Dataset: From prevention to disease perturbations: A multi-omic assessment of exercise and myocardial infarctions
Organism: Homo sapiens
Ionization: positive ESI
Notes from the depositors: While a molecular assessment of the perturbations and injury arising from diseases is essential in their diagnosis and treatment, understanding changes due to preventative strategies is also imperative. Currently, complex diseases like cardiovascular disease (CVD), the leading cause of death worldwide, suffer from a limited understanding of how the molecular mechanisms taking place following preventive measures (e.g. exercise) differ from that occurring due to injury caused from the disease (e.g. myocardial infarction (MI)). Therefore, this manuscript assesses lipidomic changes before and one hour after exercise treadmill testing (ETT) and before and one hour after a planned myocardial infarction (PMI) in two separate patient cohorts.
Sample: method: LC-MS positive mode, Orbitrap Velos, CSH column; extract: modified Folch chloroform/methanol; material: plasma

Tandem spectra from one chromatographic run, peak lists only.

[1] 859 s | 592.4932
298.3416:100 299.3096:3 321.2380:19 574.5286:35 575.5055:3

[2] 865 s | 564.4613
221.0922:3 265.1361:13 270.2282:100 270.8896:3 321.1472:2 507.3872:3 508.3948:28 546.4211:18

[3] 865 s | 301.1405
110.9492:5 124.0557:4 131.0869:8 167.9876:11 170.9727:11 179.1949:10 183.1048:6 188.9736:11 199.0470:4 215.2056:13 217.1021:6 227.1572:11 228.2487:5 241.0544:16 245.0825:100 255.0277:6 259.9256:14 267.0981:9 269.2148:4 272.1547:9 283.2502:87 283.9569:10

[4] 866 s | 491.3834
116.0041:6 128.9532:13 129.9016:6 164.9211:14 167.0416:5 226.2529:100 227.2573:13 242.2485:13 244.2634:23 252.2316:14 291.1951:20 328.9719:5 371.1594:15 372.8154:6 374.8977:7 472.4134:57 473.4171:22 474.2015:7

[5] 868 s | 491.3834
226.2166:50 242.2543:10 291.2753:4 332.9691:4 335.3257:4 339.2175:5 348.2037:5 371.3152:5 376.3177:5 405.9174:6 407.0122:6 409.3294:5 430.9540:21 432.7860:18 433.8551:8 449.4683:6 455.3068:7 459.4706:6 472.4399:100 473.4174:81 474.3531:23 483.0452:22

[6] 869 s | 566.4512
104.1068:83 124.9999:2 184.0733:20 221.1172:12 222.1206:7 265.1435:16 266.1468:15 270.2790:98 271.2823:100 272.2855:9 288.1233:2 508.3986:4 509.4023:22 510.4042:4 547.4556:10 548.4587:2

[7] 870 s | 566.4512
221.1460:3 222.2331:3 265.0942:11 266.1111:8 270.2760:89 271.2675:100 272.1608:8 288.2128:5 300.1510:4 322.2101:2 481.1656:2 508.4181:7 509.3572:33 510.3862:7 547.3965:25 548.3831:11 549.4389:3

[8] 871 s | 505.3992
284.2336:6 323.2141:7 329.2553:26 349.1836:7 350.3555:24 351.2478:11 385.1311:7 393.0664:8 419.8104:6 420.6899:18 443.1848:7 445.0658:28 445.8837:10 446.9345:13 460.7961:6 469.1747:8 470.1941:7 486.4455:20 487.4138:65 488.3638:7 496.7885:100 497.5451:30

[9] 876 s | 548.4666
219.1880:20 270.2660:100 270.8971:2 305.1736:9 492.3856:9 530.3918:6 548.4720:39

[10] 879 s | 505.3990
107.9672:5 128.9542:8 140.1561:4 163.8562:4 276.2752:5 337.3703:5 350.3777:100 351.3808:69 459.3976:4

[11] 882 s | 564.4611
221.0783:2 237.1248:5 265.1031:12 270.2309:100 270.8857:3 507.4738:12 508.3726:76 536.4148:5 546.4031:28

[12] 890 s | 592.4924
298.3326:100 299.3001:2 321.2171:25 382.2468:3 574.4985:40 575.4635:3

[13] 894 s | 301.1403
137.0962:11 139.1781:13 171.0001:19 177.1424:19 178.0009:10 181.0878:7 186.9298:15 203.1141:10 214.0358:15 218.9870:7 241.0279:31 242.9690:22 245.0363:100 255.2819:57 256.9436:8 258.9457:16 272.3002:34 282.2030:97 283.1516:63 285.0927:11 286.2530:11 292.1915:9

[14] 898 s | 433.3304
85.0838:44 99.0751:19 127.0699:61 141.0925:63 148.9655:43 273.8530:4 275.1287:100 288.2517:5 289.1217:88 293.1470:21 307.2195:20 320.9439:7 322.8831:4 397.1689:2 415.2888:5 416.1970:7

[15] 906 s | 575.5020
123.0714:11 135.1012:14 137.1527:11 147.0667:9 149.0935:15 151.1723:9 161.0934:14 163.1104:15 175.1272:18 177.0923:15 221.1764:10 239.1949:61 245.2202:24 249.1712:9 263.2274:100 301.2352:11 313.3630:10 319.2535:94 501.4737:30 519.4631:15 557.3870:10 575.4951:84

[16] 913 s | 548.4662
219.1541:26 270.2936:100 305.1640:12 492.4152:10 530.4504:3

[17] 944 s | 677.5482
124.9997:3 184.0732:100 185.0768:27 186.0774:11

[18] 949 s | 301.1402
93.1219:12 119.1397:7 168.2099:18 169.0869:11 173.1316:24 189.1805:13 203.2384:16 212.2362:12 213.2692:11 227.2690:11 241.1166:46 242.2619:29 243.1508:25 245.1896:100 254.1740:13 255.2383:25 257.2566:21 265.2123:9 273.1548:11 282.2976:33 283.1600:98 284.3513:7

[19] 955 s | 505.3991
254.2959:11 268.1555:11 341.4229:9 349.2192:16 354.3662:9 355.9237:14 378.4235:27 387.8409:9 400.0241:15 401.8478:11 420.4738:10 421.9344:12 445.3852:34 446.9034:23 462.4463:10 469.3938:19 470.3528:9 473.2368:11 487.5574:100 493.5587:30 496.8975:79 497.9018:19

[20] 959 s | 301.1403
106.0664:16 157.1389:6 170.1326:7 189.1016:7 226.2144:17 227.2292:21 235.2559:6 239.2377:9 240.1695:41 241.1253:36 243.0251:12 245.0437:50 255.2108:23 259.1779:22 263.0070:8 271.2765:10 272.3428:8 273.3104:26 274.2350:6 282.3333:31 283.1663:100 284.3286:10

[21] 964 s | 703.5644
184.1287:100 184.9806:16 185.9402:4 684.5110:12 685.5178:4

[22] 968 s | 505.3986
155.0207:6 203.2605:3 207.2029:4 248.2672:5 393.2586:5 402.1057:6 429.2765:9 445.3685:27 446.0904:7 457.9514:6 459.3642:17 461.3495:10 469.5349:14 470.4601:5 474.2959:4 480.3354:5 486.5357:23 487.5172:82 488.3933:21 491.2999:4 496.8383:100 497.4723:19

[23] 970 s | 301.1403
97.9504:7 139.0968:6 170.9309:9 185.1682:9 189.0298:5 199.2007:17 212.1798:6 213.0548:5 227.1987:5 241.2350:18 242.2189:13 243.1683:6 245.1393:100 254.9964:48 256.2588:19 257.0944:13 258.2386:7 259.1647:12 267.2627:7 271.0694:9 273.2552:33 283.2506:52

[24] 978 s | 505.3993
221.1621:4 227.1070:3 282.1691:6 283.2640:4 311.3802:8 329.3000:6 349.3724:6 421.8413:6 428.7143:5 435.3503:3 445.2271:34 446.4048:15 447.1130:5 460.7122:5 462.5119:3 463.8514:3 469.5265:5 470.3578:3 473.4333:8 486.5486:10 487.5577:50 496.9352:100

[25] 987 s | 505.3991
187.1568:5 223.2331:4 235.1559:9 255.1141:5 329.2578:6 377.2543:7 405.3183:6 411.4546:4 429.3866:5 431.0353:4 445.3627:17 446.3428:4 447.0536:8 451.2878:5 462.9349:6 469.7878:6 477.2887:14 483.3558:7 486.1889:5 487.2851:61 488.3252:18 496.8191:100

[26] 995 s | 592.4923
237.1057:2 265.1128:7 298.2765:100 316.2919:2 535.5101:14 536.3810:94 537.3445:3 564.4367:4 574.4001:21

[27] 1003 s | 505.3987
148.1145:4 199.1785:6 329.3588:9 362.7662:4 399.9427:10 419.7310:6 421.1091:12 423.4261:4 442.7197:4 445.3526:18 447.4937:7 459.4465:4 460.7821:8 461.4228:4 466.3419:5 467.1527:4 486.4736:9 487.5283:47 488.5582:20 493.5968:10 496.8323:100 497.4511:51

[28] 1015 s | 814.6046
146.9815:33 184.0732:50 513.2377:4 609.4861:18 631.4685:100 755.4626:16 796.5800:4

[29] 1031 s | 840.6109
184.0824:13 478.4268:4 479.4772:2 524.4783:9 546.4526:4 603.7183:4 627.5837:15 657.5141:19 658.4378:3 712.6616:2 769.6908:4 778.7132:3 779.5141:4 780.6535:12 781.6235:100 782.6567:94 802.5660:44 803.6344:21 804.5709:12 808.6952:3 822.6628:2 823.5884:3

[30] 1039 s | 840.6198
100.0778:6 106.1080:7 146.9815:30 177.9590:6 184.0732:100 227.2013:10 262.7657:8 275.9690:10 286.7115:7 321.2040:19 441.9463:7 500.3129:8 502.3288:62 546.4509:72 595.4551:7 596.3749:7 599.5128:8 605.5733:7 621.4954:9 657.4901:40 726.3573:6 781.4899:11

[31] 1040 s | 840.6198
184.1132:2 321.1400:4 500.4057:2 502.4187:10 546.4055:27 654.9675:3 655.6862:5 657.5781:18 728.5529:3 729.4529:4 742.5373:4 778.5980:4 779.5673:3 780.6943:12 781.5525:37 782.6118:100 804.5168:20 805.7069:10 808.6006:3 822.6169:3

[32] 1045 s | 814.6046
125.0005:4 126.9079:3 153.0821:4 184.0731:100 187.9755:3 247.0111:3 297.0420:3 391.0651:3 444.7050:3 447.6717:3 499.9228:3 502.3279:32 503.3321:15 504.3421:12 524.3115:18 525.3175:7 601.8871:3 613.0116:3 631.4564:5 728.9760:3 736.0836:3 796.5754:6

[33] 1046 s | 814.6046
184.0364:15 500.4238:7 502.4611:41 503.4489:16 504.4930:15 505.4346:11 515.0557:7 524.2703:16 525.3448:10 629.3973:43 631.4857:17 661.6161:12 662.4694:6 673.2336:87 674.1897:100 675.0460:8 754.9080:12 755.5859:44 756.6362:22 778.6223:7 782.5801:9 796.6716:34

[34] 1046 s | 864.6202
146.9816:82 184.0734:19 266.0639:16 443.2522:10 502.3287:100 524.3149:7 525.2504:6 526.3163:5 584.3197:20 596.4719:23 599.5026:35 601.5070:9 621.4846:97 622.4797:9 623.4905:26 681.3751:8 720.4627:12 745.4759:43 747.4876:14 779.5439:10 804.5485:49 806.5550:14

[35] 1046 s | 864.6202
502.3003:21 584.2814:8 599.5522:2 681.4127:3 745.5013:3 779.5571:26 804.5397:100 805.4417:9 806.5670:39 812.4929:3 828.6025:3 829.6549:3

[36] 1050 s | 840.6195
95.1199:2 104.1066:3 124.9998:3 146.9811:11 184.0732:100 200.1697:3 227.2004:3 255.8147:2 275.9706:4 277.9631:3 500.3109:3 502.3289:18 599.4964:4 621.4987:3 635.5023:4 657.3909:3 657.4902:15

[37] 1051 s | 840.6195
184.0944:12 419.2143:4 500.4099:5 502.2850:21 546.4904:8 655.5683:9 657.4731:30 699.7197:4 729.4948:5 742.2692:3 755.5236:3 778.6014:8 780.6404:20 781.5033:100 782.6323:40 804.5358:31 805.6653:18 806.6460:8 808.0600:4 808.7316:34 822.6976:5 840.6247:20

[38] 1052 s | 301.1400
64.9387:4 71.0456:5 153.1291:5 159.1735:7 171.1216:6 177.1117:4 211.1510:5 217.2274:7 223.1970:6 228.2037:7 242.1612:19 243.2217:27 245.1250:66 255.1475:50 258.3259:5 259.0150:14 272.1568:15 273.3363:9 282.3011:42 283.1896:100 284.1920:17

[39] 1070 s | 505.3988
241.0903:4 253.1255:4 265.2795:5 282.9949:9 355.0300:5 393.4229:4 411.3898:5 419.6697:5 429.2353:5 445.2436:22 447.2968:16 452.5294:5 461.8397:5 463.3747:8 469.1391:5 486.3762:5 487.4406:64 488.2407:17 489.0863:4 496.9152:100 498.4302:7 505.3983:29

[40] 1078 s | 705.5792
184.0748:100 184.9990:19 686.5444:14 687.5608:3

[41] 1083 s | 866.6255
807.5150:15 808.5679:100 828.5891:8 848.5389:11

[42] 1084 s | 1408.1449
685.6068:3 686.5942:3 703.7235:92 704.5614:100 705.4656:20 717.6435:3 718.6012:4 886.1639:6 886.7687:48 887.6368:72 888.5806:18

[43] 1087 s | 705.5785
184.0621:100 184.9954:20 186.0260:2 686.5840:14 687.5573:4

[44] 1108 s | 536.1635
147.0658:22 149.0449:34 167.0555:2 221.0845:13 223.0638:9 225.0431:3 239.0951:2 281.0512:100 299.0619:39 326.9661:17 341.0179:15 344.9767:12 355.0704:3 359.0288:6 415.0370:36

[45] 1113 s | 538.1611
147.0655:36 149.0446:53 149.0621:9 150.0439:8 151.0413:12 221.0841:16 223.0652:12 281.0508:88 282.0512:39 283.0481:100 299.0614:32 300.0619:16 301.0586:38 326.9645:7 328.9630:18 341.0173:7 343.0150:19 346.9735:13 361.0260:7 415.0356:9 416.0365:11 417.0343:70

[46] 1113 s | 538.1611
281.0303:9 282.0226:4 283.0096:13 504.0976:3 505.0842:44 520.0670:7 521.1026:100

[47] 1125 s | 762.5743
124.9997:3 184.0734:100 185.0769:40 186.0777:36 187.0814:7

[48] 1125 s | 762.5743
184.0777:100 185.0602:42 186.0575:39 187.0773:5

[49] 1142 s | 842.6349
112.1311:2 114.8956:2 123.9579:2 142.1680:2 146.9815:35 184.0732:58 186.8574:2 205.1930:2 256.0204:3 257.0141:3 281.7152:2 300.7372:2 311.0999:2 377.3560:2 454.2198:2 513.2434:4 637.5189:18 659.4999:100 783.4901:14

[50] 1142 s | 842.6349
659.5687:15 783.4666:100 784.6501:53

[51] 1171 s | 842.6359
184.0980:21 385.3448:3 458.3875:11 504.3917:2 528.3264:6 550.3202:5 657.7514:2 659.5825:7 689.5555:3 701.6405:5 782.6501:10 783.5298:50 784.6205:100 790.5251:4 794.5467:2 806.5868:5 807.7734:4 809.8865:3 810.6995:9 824.5678:4 842.6452:14

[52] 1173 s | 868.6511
104.9465:6 146.9822:13 180.0139:6 184.0732:100 188.0868:6 199.1894:6 222.9930:7 243.9659:8 246.9787:6 260.7498:6 307.2637:12 309.2761:11 347.2016:7 380.0954:6 512.1905:11 528.3410:16 545.4254:7 652.9092:6 685.5247:15 725.5714:6 747.0860:6 849.5329:5

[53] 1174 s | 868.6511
307.3367:3 309.2072:4 462.4296:4 528.2731:8 529.3915:2 574.5471:3 685.5422:12 715.6902:3 806.5439:3 807.5151:3 808.5527:35 809.4771:50 810.5528:100 832.4958:8 833.6663:3 836.6388:2 850.4712:3 851.5049:3

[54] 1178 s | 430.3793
121.1048:2 136.1556:4 137.0876:3 149.1017:3 163.1597:9 164.0945:55 165.0785:100 166.0658:10 175.1223:3 177.0948:5 191.1304:4 205.0986:61 206.0521:2 219.1259:8 387.3617:15 401.3539:10 402.3702:5 411.3645:9 412.3741:5

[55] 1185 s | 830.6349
184.0251:15 504.3884:7 526.3137:2 647.4266:30 707.5102:3 771.4446:100 772.6143:25 790.5027:3 794.6573:3 812.7382:5

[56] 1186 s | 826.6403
184.1086:62 185.0220:5 462.4797:5 464.4413:22 643.5600:19 646.7177:7 648.4626:11 650.5934:5 685.6715:8 741.7949:6 764.5978:11 765.7502:6 766.7293:8 767.4799:100 768.5736:57 790.6510:6 791.6481:6 794.6135:20 795.6232:7 797.2375:18 808.6716:7 817.6602:9

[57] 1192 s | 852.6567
112.8542:5 126.1213:5 144.1644:4 146.9819:7 163.0273:5 165.8365:4 169.8400:4 184.0729:100 263.1092:5 275.8280:4 341.1194:5 343.9667:5 413.8892:4 434.1682:5 490.3621:6 497.7862:5 657.3995:5 669.5995:26 812.3818:6 835.8192:4

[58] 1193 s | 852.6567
184.0963:15 478.3619:15 479.4639:4 488.3708:3 490.4428:27 543.4141:5 603.6860:4 669.1133:5 669.7424:19 777.1588:6 784.6962:5 790.7361:4 792.7453:25 793.5654:100 794.7151:91 816.8495:17 817.7088:8 818.8196:5 823.5045:7 832.7209:5 834.7279:8 835.7281:6

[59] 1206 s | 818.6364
184.0089:19 677.4269:4 758.6918:4 759.6121:11 760.6484:100

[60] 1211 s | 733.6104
184.0123:100 185.0378:17 292.3381:2 714.6183:15 715.6320:3

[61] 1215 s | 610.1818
147.0658:9 149.0450:14 221.0846:39 239.0952:7 266.9993:21 281.0514:28 285.0099:21 299.0621:11 326.9662:5 344.9771:4 355.0703:100 400.9851:20 415.0372:10 418.9955:3

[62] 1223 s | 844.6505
184.0189:100 504.4573:8 524.5008:5 526.3955:9 562.3627:2 577.4938:3 580.3279:4 588.4169:5 627.4467:4 649.6190:2 659.7262:3 661.6346:10 703.6639:8 774.2786:4 784.8072:16 785.6041:76 786.6723:94 814.4477:10 826.1050:2 826.7464:4 836.9343:4 844.6558:4

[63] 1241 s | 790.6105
124.9996:4 184.0732:100 185.0767:44 186.0775:43 187.0812:9
